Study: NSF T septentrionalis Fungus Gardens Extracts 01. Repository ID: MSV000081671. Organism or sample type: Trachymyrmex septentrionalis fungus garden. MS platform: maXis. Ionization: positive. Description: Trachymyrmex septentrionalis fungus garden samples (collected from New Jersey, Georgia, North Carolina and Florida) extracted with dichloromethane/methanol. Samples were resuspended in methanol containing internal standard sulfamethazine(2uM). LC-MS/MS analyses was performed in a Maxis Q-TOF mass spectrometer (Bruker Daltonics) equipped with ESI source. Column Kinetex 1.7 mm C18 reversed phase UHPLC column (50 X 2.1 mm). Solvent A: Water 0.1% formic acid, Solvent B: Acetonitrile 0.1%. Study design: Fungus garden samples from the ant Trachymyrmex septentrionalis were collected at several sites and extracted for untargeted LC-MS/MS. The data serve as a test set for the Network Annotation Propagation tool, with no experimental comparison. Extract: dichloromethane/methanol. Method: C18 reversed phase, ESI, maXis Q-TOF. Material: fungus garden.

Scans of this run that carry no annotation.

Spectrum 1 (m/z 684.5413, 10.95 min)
193.0437  0.150
193.1172  0.073
211.0513  0.062
214.1687  0.072
221.0189  0.062
239.0561  1.000
257.0663  0.088
282.2790  0.058
298.2807  0.080
313.1308  0.114
342.9851  0.068
399.1548  0.064
420.3095  0.075
427.3585  0.063
594.4512  0.066
645.5098  0.073
656.5378  0.066
681.5061  0.073

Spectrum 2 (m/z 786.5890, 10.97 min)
184.0731  0.247
185.0707  0.055
186.1209  0.033
221.1588  0.031
235.0942  0.039
241.0755  0.031
281.1008  0.039
281.1846  0.034
313.0957  0.039
336.1485  0.031
337.2949  0.032
362.1764  0.032
591.4970  0.033
633.4883  0.051
783.6193  0.032
784.5654  0.213
784.6176  0.074
786.5834  1.000

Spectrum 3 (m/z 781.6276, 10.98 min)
184.0749  1.000
244.1344  0.371
246.1485  0.528
274.1440  0.114
288.1290  0.129
290.1365  0.754
292.1511  0.146
316.1145  0.109
318.1377  0.672
336.1456  0.802
337.1493  0.153
353.1610  0.127
362.2867  0.118
390.1870  0.121
597.4909  0.119
693.9905  0.124
778.5808  0.113
779.6077  0.133

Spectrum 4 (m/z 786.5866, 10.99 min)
184.0731  0.599
184.1137  0.039
241.0738  0.029
244.1319  0.042
245.1385  0.044
281.1009  0.057
282.1057  0.036
289.2205  0.031
290.1387  0.056
293.1673  0.037
303.0341  0.030
322.1678  0.031
331.1941  0.041
336.1457  0.033
593.2733  0.029
674.4518  0.086
784.5710  0.212
786.5817  1.000

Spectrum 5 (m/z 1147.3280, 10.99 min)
223.0616  0.175
299.0648  0.367
300.0588  0.180
355.0679  1.000
356.0702  0.508
357.0684  0.302
359.0280  0.341
361.0239  0.124
371.1017  0.742
372.1029  0.166
373.0876  0.239
415.0359  0.179
429.0883  0.800
430.0875  0.223
431.0833  0.264
445.1173  0.554
446.1201  0.165
447.1185  0.133

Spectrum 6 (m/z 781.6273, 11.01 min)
184.0741  0.875
244.1350  0.247
245.1110  0.084
246.1478  0.339
247.1548  0.084
274.1441  0.124
290.1368  0.533
291.1458  0.139
314.2134  0.088
316.1163  0.162
318.1324  0.533
336.1427  1.000
337.1454  0.279
354.1564  0.089
391.2611  0.091
423.3582  0.128
501.3657  0.085
693.9880  0.095

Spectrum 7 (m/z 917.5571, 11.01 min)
534.2245  0.266
579.2555  0.214
580.2580  0.125
605.2445  0.095
620.2618  0.404
621.2631  0.151
638.2747  0.102
639.2828  0.620
640.2811  0.308
641.2742  0.126
643.2377  0.146
899.5287  0.331
900.5323  0.258
901.5403  0.205
902.5369  0.140
913.6846  0.094
914.6904  0.164
917.5696  1.000

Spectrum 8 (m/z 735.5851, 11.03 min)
279.1312  0.147
335.2673  0.174
391.2564  1.000
392.2620  0.271
409.2688  0.174
410.2691  0.124
411.3552  0.181
423.3614  0.135
494.3884  0.141
521.3959  0.614
523.3922  0.128
539.4094  0.166
577.4548  0.202
623.4612  0.187
651.5338  0.486
676.5452  0.187
732.5721  0.195
733.4739  0.154

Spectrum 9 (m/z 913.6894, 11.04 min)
177.0586  0.060
219.1327  0.060
339.2964  0.063
466.3202  0.068
503.2587  0.065
565.2604  0.074
574.3230  0.063
579.2578  0.214
607.2503  0.092
635.4650  0.141
638.2704  0.087
639.2790  1.000
640.2784  0.168
857.5489  0.088
909.7302  0.071
910.7117  0.080
911.6772  0.114
913.6807  0.792

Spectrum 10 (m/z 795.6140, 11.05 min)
263.2292  0.239
304.0138  0.203
306.2174  0.246
313.2982  0.192
350.1207  0.203
356.0641  0.207
396.3250  0.194
423.3815  0.259
494.3962  0.212
501.3541  0.214
575.4929  0.246
624.4957  0.233
736.6426  0.226
762.4647  0.220
791.5752  0.318
792.5706  0.205
793.5751  0.295
795.6068  1.000

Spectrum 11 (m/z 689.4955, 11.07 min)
195.0673  0.029
195.0930  0.025
197.0782  0.022
200.1432  0.021
223.0637  0.074
224.0573  0.025
241.0729  0.051
242.0757  0.023
335.2716  0.027
409.1767  0.026
411.2297  0.025
421.2362  0.022
465.2375  0.035
577.3682  0.256
578.3686  0.062
579.3847  0.092
686.5502  0.023
689.4930  1.000

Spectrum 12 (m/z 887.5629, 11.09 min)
201.1627  0.176
549.2572  0.182
591.2503  0.354
593.2791  0.850
594.2698  0.377
595.2758  0.191
595.4645  0.256
607.2477  0.363
608.2558  0.692
609.2762  0.695
610.2714  0.547
867.5325  0.229
868.5549  0.182
883.6581  0.193
884.6847  0.189
885.5480  0.286
885.6422  0.480
887.5588  1.000

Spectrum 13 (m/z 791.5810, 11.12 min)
184.0749  0.086
291.0440  0.063
313.1773  0.064
313.2709  0.093
393.1972  0.065
461.2583  0.075
461.3817  0.091
477.3820  0.062
501.3973  0.076
512.3357  0.070
612.4847  0.067
662.6028  0.077
735.5537  0.079
787.5870  0.103
788.0730  0.063
788.6367  0.064
789.5772  0.352
791.5743  1.000

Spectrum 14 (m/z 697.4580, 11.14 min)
227.1782  0.196
234.1894  0.190
257.1530  0.202
263.2440  0.351
265.2449  0.177
272.1707  0.237
279.1974  0.505
296.2586  0.186
343.2644  0.183
394.1871  0.200
423.3637  0.225
442.3565  0.212
484.2467  0.194
526.2812  0.239
561.3869  0.202
639.4932  1.000
640.5051  0.322
695.5585  0.326

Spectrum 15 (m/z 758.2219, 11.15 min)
184.0715  0.253
221.0838  0.133
225.0417  0.281
239.0952  0.309
281.0503  0.326
299.0609  1.000
300.0597  0.211
341.0180  0.235
344.9773  0.106
355.0680  0.290
356.0726  0.129
359.0288  0.596
360.0310  0.200
361.0274  0.128
415.0356  0.560
416.0393  0.222
417.0338  0.153
429.0900  0.245

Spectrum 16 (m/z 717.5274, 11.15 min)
173.1297  0.137
191.1763  0.129
203.1047  0.129
209.0619  0.145
231.2088  0.131
267.1162  0.154
268.3042  0.137
337.1698  0.163
391.2200  0.140
414.2643  0.137
465.8298  0.157
575.4985  0.169
578.5145  0.228
597.4493  0.274
604.4108  0.206
685.4933  0.197
715.5668  0.202
717.5230  1.000

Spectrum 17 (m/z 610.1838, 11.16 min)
221.0840  0.129
239.0945  0.309
267.0006  0.151
281.0502  0.116
285.0101  0.555
286.0139  0.092
299.0596  0.383
300.0622  0.164
303.0209  0.114
344.9786  0.065
355.0700  1.000
356.0701  0.333
357.0655  0.128
400.9858  0.185
415.0381  0.099
416.0372  0.072
418.9948  0.152
419.9974  0.066

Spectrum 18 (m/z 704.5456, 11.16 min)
190.1219  0.400
191.1290  0.165
245.1138  0.177
261.1826  0.145
276.1589  0.291
281.1370  0.160
286.1425  0.620
287.1446  0.192
304.1544  0.763
322.1662  0.829
350.1577  0.627
434.2916  1.000
435.2829  0.186
462.2919  0.448
463.2849  0.153
480.3033  0.196
593.4258  0.186
639.4868  0.531

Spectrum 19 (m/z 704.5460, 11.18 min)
217.1175  0.122
245.1157  0.228
286.1433  0.423
304.1511  0.362
305.1610  0.115
322.1651  0.423
323.1680  0.152
350.1616  0.438
389.2872  0.110
416.2918  0.127
434.2910  1.000
435.2887  0.163
462.2805  0.263
463.2831  0.172
546.4140  0.161
547.4261  0.096
639.4894  0.129
704.5443  0.242

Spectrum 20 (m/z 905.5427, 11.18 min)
591.2610  0.372
592.2687  0.172
593.2665  0.180
607.2507  0.434
608.2579  0.256
609.2334  1.000
610.2357  0.707
611.2314  0.148
624.2567  0.184
625.2797  0.265
626.2513  0.203
627.2446  0.805
628.2620  0.293
885.5460  0.119
887.5180  0.174
901.5472  0.209
902.5629  0.209
903.5450  0.403

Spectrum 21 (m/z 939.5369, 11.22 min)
567.2044  0.177
626.2518  0.120
629.2421  0.578
630.2393  0.153
643.2213  0.143
657.2889  0.182
659.2250  0.121
661.2334  1.000
662.2220  0.250
921.5704  0.195
935.5996  0.170
935.7464  0.253
936.6065  0.133
936.7255  0.166
937.5082  0.582
937.5583  0.486
937.6926  0.127
939.5455  0.671

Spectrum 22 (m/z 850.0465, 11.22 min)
347.2906  0.080
355.0680  0.130
359.0256  0.097
364.3534  0.074
369.2928  0.086
371.1011  0.076
415.0488  0.098
429.0948  0.085
442.0179  0.077
519.1877  0.084
571.2483  0.131
683.6688  0.096
745.6006  0.100
758.6416  0.081
808.0016  1.000
809.0211  0.119
847.5886  0.132
847.7010  0.104

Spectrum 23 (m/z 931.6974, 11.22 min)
207.1420  0.121
239.2342  0.151
433.3329  0.153
574.2083  0.129
597.5084  0.158
608.2477  0.175
635.2856  0.127
639.2697  0.135
649.4703  0.158
650.2358  0.122
651.2853  0.162
831.6166  0.172
845.5262  0.124
915.5237  0.297
927.5400  0.177
928.6860  0.223
929.6710  0.354
931.6993  1.000

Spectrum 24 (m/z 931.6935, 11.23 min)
257.0135  0.130
600.5146  0.140
607.2570  0.201
613.4750  0.121
650.2224  0.126
651.2876  0.134
651.4597  0.120
652.2783  0.139
653.2642  0.120
656.2744  0.156
657.3030  0.141
901.5472  0.165
915.5370  0.123
927.6729  0.129
928.6624  0.185
929.5262  0.126
929.6770  0.448
931.6991  1.000

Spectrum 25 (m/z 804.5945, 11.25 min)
217.1160  0.117
283.0889  0.131
311.2387  0.098
464.3021  0.086
491.3036  0.086
621.5015  0.105
623.4947  0.328
653.4902  0.086
737.5812  0.098
745.4763  0.082
746.7238  0.092
747.4958  0.228
748.4871  0.096
801.6194  0.115
801.6771  0.131
802.5432  0.096
802.6260  0.114
804.5913  1.000

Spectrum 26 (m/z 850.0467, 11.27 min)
213.1504  0.090
259.2051  0.096
425.2356  0.106
480.0490  0.088
536.3444  0.089
565.4197  0.089
566.3332  0.092
568.2590  0.089
760.5671  0.120
781.5470  0.098
794.5873  0.090
808.0032  1.000
809.0107  0.139
831.6429  0.125
846.6409  0.092
847.5679  0.120
847.6343  0.183
847.7031  0.111

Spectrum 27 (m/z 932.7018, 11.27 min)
263.1995  0.139
264.1839  0.203
277.2220  0.162
333.2061  0.192
578.2711  0.141
579.2656  0.135
606.2396  0.158
637.2531  0.179
651.2820  0.360
651.4629  0.151
653.2563  0.247
654.2544  0.218
919.5489  0.136
928.6663  0.143
929.6470  0.247
929.7024  0.190
930.7141  0.231
932.6932  1.000

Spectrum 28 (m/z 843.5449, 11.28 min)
321.2611  0.081
378.2827  0.104
483.3504  0.111
503.2455  0.611
504.2591  0.256
521.2638  0.107
533.2463  0.114
564.4537  0.086
565.2462  1.000
565.3549  0.094
566.2469  0.742
567.2512  0.203
579.3436  0.103
779.6000  0.083
840.6440  0.273
841.5135  0.100
841.6269  0.095
841.6709  0.081

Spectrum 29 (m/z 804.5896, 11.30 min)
311.2959  0.093
336.1498  0.078
368.1770  0.074
423.3452  0.093
497.4227  0.099
524.3658  0.078
595.4904  0.098
617.5048  0.085
623.5048  0.140
747.4932  0.102
747.5869  0.186
748.4898  0.116
775.6057  0.076
783.7479  0.080
801.5135  0.082
802.5670  0.086
802.6323  0.083
804.5973  1.000

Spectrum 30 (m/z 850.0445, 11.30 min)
181.1385  0.100
215.1818  0.121
217.1057  0.118
221.1527  0.096
256.1514  0.112
299.0615  0.105
322.2680  0.118
359.0227  0.126
371.1254  0.104
374.3129  0.098
568.2581  0.141
573.4109  0.139
595.4680  0.119
603.5244  0.107
631.4533  0.114
807.9987  1.000
808.9910  0.384
847.6082  0.120

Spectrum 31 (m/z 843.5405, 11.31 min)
211.1426  0.032
259.2006  0.041
491.2168  0.031
503.2451  0.507
504.2510  0.158
505.2589  0.030
521.2519  0.075
521.2851  0.089
522.2508  0.030
564.2412  0.048
564.2759  0.041
565.2456  1.000
566.2504  0.446
567.2435  0.067
840.6595  0.166
841.6498  0.149
843.5380  0.053

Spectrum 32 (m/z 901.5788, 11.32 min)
529.2256  0.201
563.2639  0.124
565.2442  0.372
566.2465  0.105
581.2847  0.102
589.2552  0.164
591.2620  0.163
609.2231  0.113
622.2750  0.276
623.2831  0.703
624.2648  0.512
625.2648  1.000
626.2736  0.334
627.2444  0.334
859.5750  0.115
869.5529  0.115
899.5276  0.112
901.5823  0.719

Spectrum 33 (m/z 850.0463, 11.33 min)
279.1377  0.069
285.0147  0.144
293.9812  0.100
297.0888  0.073
339.1823  0.071
345.2570  0.080
356.0691  0.090
503.2729  0.075
505.2490  0.073
550.3022  0.077
566.2494  0.080
668.5079  0.081
675.9767  0.125
787.6580  0.089
808.0054  1.000
809.0110  0.116
847.6266  0.180
847.6908  0.076

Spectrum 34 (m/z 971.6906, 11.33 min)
283.0552  0.175
287.0101  0.198
307.1156  0.167
363.1647  0.190
516.1843  0.177
597.4808  0.202
598.4952  0.187
601.5104  0.187
645.1953  0.169
669.9543  0.148
808.6761  0.148
912.6747  0.150
913.7064  0.310
921.7261  0.185
967.6930  0.156
968.7052  0.196
969.7177  0.340
971.6878  1.000

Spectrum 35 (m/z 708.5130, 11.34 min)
245.2159  0.056
278.1261  0.049
296.1849  0.046
315.1963  0.069
439.1985  0.107
495.2654  0.519
496.2726  0.130
497.2718  0.069
551.3288  0.872
552.3308  0.295
553.3392  0.088
607.3918  1.000
608.3928  0.376
609.3858  0.112
663.4470  0.396
664.4484  0.088
705.5491  0.042
706.2656  0.040

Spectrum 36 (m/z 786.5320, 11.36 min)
184.0727  0.585
239.1278  0.069
397.3686  0.075
495.2657  0.653
496.2717  0.197
551.3231  0.890
551.3865  0.094
552.3275  0.385
553.3301  0.060
607.3046  0.065
607.3894  1.000
608.0444  0.087
608.3860  0.313
609.3964  0.144
663.4605  0.219
664.4594  0.060
766.4133  0.055
784.5856  0.065

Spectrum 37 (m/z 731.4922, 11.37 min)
296.2558  0.110
393.2714  0.148
496.2622  0.111
497.2943  0.105
551.3170  0.115
552.3217  0.289
589.5255  0.115
607.3851  0.135
647.4218  0.198
650.4474  0.108
685.4384  0.145
686.4302  0.729
687.4469  1.000
688.4427  0.113
691.9134  0.243
692.9263  0.103
720.3820  0.428
722.3859  0.208

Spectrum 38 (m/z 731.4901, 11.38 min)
551.3233  0.641
552.3198  0.257
607.3890  0.320
647.4185  0.942
648.4229  0.363
649.4265  0.235
662.4459  0.169
663.4568  0.327
685.4255  0.152
686.4352  0.567
687.4385  1.000
688.4454  0.247
689.4500  0.164
691.4175  0.256
691.9081  0.254
704.3438  0.193
720.3890  0.227
722.3735  0.254

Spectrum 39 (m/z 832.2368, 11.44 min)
239.0941  0.234
281.0545  0.234
285.0076  0.098
295.1122  0.091
299.0646  0.430
300.0594  0.113
341.0180  0.088
343.0185  0.114
344.9733  0.130
355.0692  1.000
356.0692  0.200
357.0719  0.149
359.0287  0.113
360.0293  0.093
373.0858  0.124
415.0398  0.246
429.0864  0.089
505.3840  0.106

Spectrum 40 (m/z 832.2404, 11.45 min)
221.0813  0.160
225.0460  0.153
239.0960  0.524
281.0501  0.122
282.0472  0.161
295.1028  0.169
299.0625  0.460
341.0156  0.118
355.0702  1.000
356.0709  0.524
357.0648  0.360
359.0267  0.521
415.0369  0.360
430.0853  0.165
489.0573  0.117
505.3760  0.103
829.6046  0.163
830.6404  0.116

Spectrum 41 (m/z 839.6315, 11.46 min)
221.0889  0.083
289.0093  0.080
297.1439  0.077
299.0608  0.112
302.0578  0.086
356.0742  0.139
357.0713  0.082
358.0660  0.181
404.0042  0.095
418.0378  0.101
501.2690  0.082
503.2404  0.413
504.2471  0.120
559.3936  0.078
565.2467  0.856
566.2484  0.113
837.6120  0.288
839.6349  1.000

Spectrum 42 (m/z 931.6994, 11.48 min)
619.4604  0.335
639.2730  0.228
691.4872  0.239
792.6043  0.241
801.5911  0.250
802.6035  0.296
821.6030  0.226
843.6051  0.398
844.6248  0.229
845.6209  0.223
913.6877  0.314
914.6942  0.327
927.6713  0.252
928.5393  0.262
929.5717  0.387
929.6810  0.406
929.7603  0.244
931.7028  1.000

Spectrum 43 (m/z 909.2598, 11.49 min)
221.0838  0.289
225.0464  0.298
226.0462  0.259
239.0936  0.489
299.0604  0.515
341.0204  0.268
355.0694  1.000
356.0744  0.476
357.0679  0.407
359.0257  0.644
360.0288  0.290
361.0244  0.263
415.0403  0.437
429.0883  0.779
431.0910  0.292
625.2571  0.357
905.5720  0.739
906.5807  0.572

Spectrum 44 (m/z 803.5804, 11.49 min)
286.1624  0.058
297.0635  0.067
387.2442  0.051
461.3466  0.072
476.3364  0.061
479.3514  0.053
503.3661  0.091
523.3362  0.099
525.3574  0.061
527.3624  0.065
547.4180  0.054
597.4927  0.130
619.4720  0.088
623.4968  0.139
757.4674  0.049
799.6310  0.051
801.6190  0.078
803.5830  1.000

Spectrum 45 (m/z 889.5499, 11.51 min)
533.2510  0.124
551.2265  0.449
552.2384  0.143
593.2693  0.315
607.2676  0.108
608.2621  0.147
609.2716  0.161
610.2416  0.224
611.2496  1.000
612.2484  0.299
871.5495  0.107
873.5317  0.114
885.5552  0.208
885.6603  0.095
886.5518  0.165
887.5634  0.418
887.6381  0.088
889.5541  0.966

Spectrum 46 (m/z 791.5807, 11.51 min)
230.0832  0.053
238.0777  0.040
302.2191  0.046
314.2762  0.038
341.3245  0.044
423.3591  0.046
489.3580  0.062
495.3629  0.043
511.3383  0.093
513.3605  0.156
598.4857  0.047
649.3398  0.041
695.4545  0.040
736.6111  0.043
787.5721  0.042
787.6099  0.041
789.6022  0.056
791.5798  1.000

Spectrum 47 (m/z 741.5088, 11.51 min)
272.1636  0.067
278.2502  0.062
287.1628  0.071
306.1383  0.053
347.2149  0.137
398.3793  0.062
455.3550  0.055
482.3971  0.054
505.3293  0.081
599.5155  0.073
600.4852  0.079
616.4118  0.086
671.5655  0.070
709.5480  0.060
739.3937  0.066
739.4506  0.055
739.5389  0.060
741.5115  1.000

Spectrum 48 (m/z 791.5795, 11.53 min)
198.9770  0.116
490.3711  0.066
491.4499  0.059
496.3899  0.059
511.3366  0.287
512.3388  0.087
513.3513  0.070
514.3615  0.097
536.9653  0.061
597.4879  0.095
598.4890  0.065
619.4822  0.087
620.4644  0.078
736.6416  0.065
789.5294  0.091
789.6086  0.096
789.6624  0.079
791.5817  1.000

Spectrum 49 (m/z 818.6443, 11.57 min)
221.0814  0.075
275.2086  0.078
280.1498  0.063
355.0640  0.064
445.3738  0.083
465.2668  0.063
521.3517  0.064
542.3835  0.089
551.4086  0.078
662.5385  0.114
663.5283  0.188
703.1886  0.090
775.6611  0.081
785.5419  0.070
802.8015  0.073
813.9537  0.085
815.6550  0.117
818.6558  1.000

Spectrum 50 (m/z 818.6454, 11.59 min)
186.1708  0.096
207.1364  0.081
216.1438  0.074
267.0606  0.081
295.0800  0.130
301.1528  0.078
305.1403  0.079
487.3430  0.079
505.3970  0.094
661.5227  0.091
662.5236  0.255
706.5216  0.116
707.4742  0.074
707.5335  0.087
815.0666  0.112
815.5427  0.076
815.6111  0.112
818.6456  1.000

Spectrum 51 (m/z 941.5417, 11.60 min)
558.2206  0.542
579.2161  0.257
584.2468  0.248
585.2602  0.307
626.2738  0.239
627.2514  0.300
628.2565  0.273
643.2396  0.499
644.2574  0.555
673.2706  0.318
865.5432  0.232
892.5049  0.266
897.5452  0.381
923.5261  0.756
924.5424  0.388
939.5478  0.257
939.7211  0.643
941.5376  1.000

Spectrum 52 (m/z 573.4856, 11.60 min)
287.1511  0.076
417.3421  0.094
447.2940  0.096
450.9314  0.062
503.2599  0.056
525.8709  0.114
537.4163  0.044
539.4481  0.166
540.4713  0.114
571.5365  0.049
573.4871  1.000

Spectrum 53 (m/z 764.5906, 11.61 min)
381.2342  0.078
436.2722  0.081
463.3350  0.082
575.4991  0.129
580.7332  0.083
606.4787  0.229
643.5108  0.106
650.4623  0.170
651.4597  0.156
694.5895  0.141
703.6109  0.090
706.6302  1.000
707.6427  0.515
761.5901  0.125
762.5209  0.131
762.5882  0.323
762.6703  0.095
764.5870  0.203

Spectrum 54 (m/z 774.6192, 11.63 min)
258.0803  0.060
303.1125  0.078
305.1479  0.064
370.2088  0.065
384.3974  0.087
409.3125  0.065
423.3093  0.085
521.3371  0.079
641.4894  0.063
641.5209  0.061
693.9723  0.124
706.5128  0.061
706.6279  1.000
707.6371  0.473
708.6250  0.172
709.6235  0.091
771.6712  0.103
774.6240  0.064

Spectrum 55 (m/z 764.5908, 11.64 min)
179.1674  0.067
191.1729  0.091
260.1311  0.075
484.3131  0.068
495.3500  0.110
604.4696  0.073
627.4693  0.074
650.4584  0.207
651.4668  0.087
661.5308  0.077
706.6302  1.000
707.6346  0.800
708.6374  0.181
761.5564  0.068
761.6071  0.160
762.4996  0.091
762.5898  0.763
764.5834  0.170

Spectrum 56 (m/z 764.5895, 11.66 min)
352.2563  0.072
380.2055  0.120
382.2378  0.083
437.2680  0.076
448.3443  0.087
492.3279  0.073
494.3577  0.093
504.4104  0.072
538.3267  0.071
604.4575  0.134
606.4710  0.235
634.8063  0.090
652.4821  0.099
706.6318  0.855
707.6379  0.608
708.6554  0.071
761.5972  0.249
762.5896  1.000

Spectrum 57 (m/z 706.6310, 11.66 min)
184.0769  0.102
201.1586  0.106
215.0372  0.083
215.1738  0.075
260.1622  0.063
289.1618  0.084
337.1614  0.082
376.2831  0.099
495.2611  0.075
495.3909  0.097
551.3351  0.076
552.3483  0.069
587.4225  0.064
639.4897  0.067
663.4623  0.071
703.5743  0.096
704.5590  0.082
706.6336  1.000

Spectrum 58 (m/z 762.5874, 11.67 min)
183.1029  0.119
184.0720  0.412
319.2056  0.090
392.2910  0.122
408.2002  0.089
435.3333  0.089
494.3414  0.252
604.4557  0.208
606.4724  0.226
607.4662  0.112
641.5006  0.087
650.4660  0.162
651.4639  0.131
706.6365  0.402
707.6461  0.281
760.5634  0.180
760.5944  0.133
762.5836  1.000

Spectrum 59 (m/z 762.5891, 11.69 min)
184.0751  0.204
271.2025  0.102
436.2586  0.110
448.3408  0.217
492.3363  0.122
495.3547  0.099
525.0540  0.098
604.4486  0.177
606.4659  0.293
650.4615  0.498
651.4814  0.128
706.6283  0.790
708.5272  0.108
719.4678  0.099
759.5935  0.180
759.6373  0.115
760.6022  0.138
762.6003  1.000

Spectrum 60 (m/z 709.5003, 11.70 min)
282.2808  0.062
283.2591  0.057
341.3157  0.054
358.2783  0.063
387.1581  0.073
433.3059  0.076
455.3140  0.059
535.0391  0.057
595.4775  0.056
630.9629  0.056
641.5044  1.000
642.5130  0.565
643.5212  0.187
706.4227  0.060
706.4962  0.073
706.5383  0.111
706.6319  0.171
707.6326  0.123

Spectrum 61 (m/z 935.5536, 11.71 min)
503.2502  1.000
504.2471  0.354
575.4093  0.285
608.2808  0.227
633.2849  0.185
693.2934  0.957
694.2935  0.249
699.2805  0.219
804.5947  0.419
845.6332  0.192
889.5270  0.206
931.7187  0.210
932.6468  0.208
932.7029  0.544
933.4965  0.189
933.6338  0.199
933.7119  0.227
935.5499  0.505

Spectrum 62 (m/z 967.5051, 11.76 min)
351.2433  0.095
390.2046  0.101
395.1815  0.103
465.2278  0.105
631.2491  1.000
653.2375  0.116
654.4056  0.101
655.2426  0.097
676.4667  0.101
872.5347  0.116
909.5490  0.520
910.5602  0.704
911.5432  0.146
932.5402  0.098
962.7032  0.106
963.7079  0.109
964.7134  0.189
965.7379  0.762

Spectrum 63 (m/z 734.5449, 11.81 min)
239.1493  0.084
249.1473  0.075
304.1885  0.104
309.1971  0.069
320.1797  0.107
323.1890  0.074
366.2905  0.083
397.3840  0.130
465.3011  0.076
575.3140  0.077
594.2643  0.099
599.5095  0.079
620.4766  0.095
676.5823  1.000
677.5840  0.285
731.5347  0.110
731.5724  0.131
732.5978  0.164

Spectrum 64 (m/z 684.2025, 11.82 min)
225.0429  0.324
239.0951  0.303
266.9985  0.087
281.0517  0.112
285.0093  0.214
299.0619  0.251
341.0170  0.524
342.0167  0.115
355.0702  0.545
356.0713  0.162
357.0699  0.099
359.0292  1.000
360.0291  0.138
361.0256  0.190
418.9941  0.108
429.0863  0.318
430.0927  0.121
431.0882  0.081

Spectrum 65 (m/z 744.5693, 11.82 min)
217.1619  0.123
222.1157  0.079
249.1035  0.075
311.2138  0.096
339.1028  0.074
353.2527  0.075
407.3228  0.078
549.5782  0.089
627.4921  0.074
635.4908  0.088
640.5763  0.111
663.0359  0.078
676.5847  1.000
677.5870  0.275
695.6193  0.074
709.6209  0.103
725.1233  0.129
742.6594  0.081

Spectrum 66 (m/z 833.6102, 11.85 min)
203.0677  0.061
249.2502  0.059
278.1801  0.053
285.0948  0.252
286.0969  0.082
335.2484  0.052
485.3622  0.060
537.3556  0.060
597.5429  0.049
715.6237  0.057
722.4765  0.059
771.5790  0.055
773.6058  0.053
774.5917  0.126
829.5341  0.051
829.6161  0.073
831.6274  0.257
833.6078  1.000

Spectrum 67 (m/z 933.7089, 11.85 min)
333.2040  0.207
362.1612  0.269
583.2280  0.281
623.2655  0.194
804.6058  0.234
805.6141  0.251
843.6401  0.195
845.6196  0.435
846.6407  0.191
885.6536  0.191
913.6876  0.291
914.7012  0.359
929.6881  0.557
929.7458  0.258
930.6946  1.000
931.5732  0.222
931.6985  0.415
933.7101  1.000

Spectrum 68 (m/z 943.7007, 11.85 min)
275.2002  0.199
347.2193  0.220
477.2959  0.165
478.2658  0.109
493.3748  0.119
523.3615  0.114
609.2260  0.114
637.2526  0.117
663.2430  0.208
679.4288  0.115
802.6194  0.121
815.5559  0.235
816.5511  0.126
854.5024  0.109
878.6827  0.125
941.5464  0.117
941.7259  0.158
943.6982  1.000

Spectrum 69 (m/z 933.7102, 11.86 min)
579.2538  0.096
621.4939  0.096
651.4733  0.120
655.4717  0.101
793.6123  0.092
804.6076  0.116
807.6097  0.111
821.6108  0.158
845.6278  0.329
846.6360  0.153
885.6469  0.190
886.6562  0.088
913.6927  0.181
929.6925  0.527
930.6895  0.302
931.6434  0.211
931.6916  0.537
933.7108  1.000

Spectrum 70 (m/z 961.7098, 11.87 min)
294.2086  0.209
432.3441  0.166
448.1918  0.171
489.4002  0.156
522.4013  0.149
653.4720  0.185
686.4865  0.143
781.5839  0.189
819.6290  0.145
836.5717  0.160
957.6661  0.362
958.6740  0.356
958.7315  0.225
958.9412  0.156
959.6849  0.387
959.7591  0.415
959.8456  0.141
961.7137  1.000

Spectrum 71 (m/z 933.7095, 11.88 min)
597.4798  0.105
651.4643  0.144
710.5615  0.109
803.6171  0.132
804.6064  0.104
807.5925  0.188
845.6199  0.210
846.6296  0.141
869.6660  0.171
885.6520  0.155
886.6632  0.163
887.6829  0.108
913.7010  0.217
914.7173  0.148
929.6849  0.435
930.6761  0.280
931.7040  0.369
933.7120  1.000

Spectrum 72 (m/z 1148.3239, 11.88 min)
281.0484  0.136
285.0085  0.150
297.0872  0.203
299.0609  0.188
355.0711  1.000
356.0741  0.357
357.0737  0.302
359.0285  0.138
360.0285  0.087
371.0998  0.442
372.1035  0.187
373.1040  0.331
429.0860  0.311
430.0924  0.263
431.0775  0.244
445.1278  0.293
503.1092  0.107
509.0800  0.081

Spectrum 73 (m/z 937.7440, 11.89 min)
480.3966  0.141
525.2900  0.147
598.4849  0.140
617.2380  0.293
659.5123  0.134
661.2245  0.201
662.2308  0.141
681.5213  0.169
699.2823  0.130
746.5286  0.143
807.6044  0.211
850.6691  0.144
888.6730  0.238
933.7114  0.677
934.6143  0.131
934.7147  0.771
935.7252  1.000
937.7473  0.934

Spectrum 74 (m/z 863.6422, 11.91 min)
185.1105  0.135
189.1731  0.145
408.3593  0.136
411.4586  0.118
429.0894  0.187
436.3274  0.135
568.3929  0.146
581.2595  0.117
591.3687  0.115
619.3715  0.126
621.5078  0.117
625.5236  0.135
799.5717  0.122
805.6320  0.117
831.6111  0.502
832.6075  0.279
861.6647  0.391
863.6368  1.000
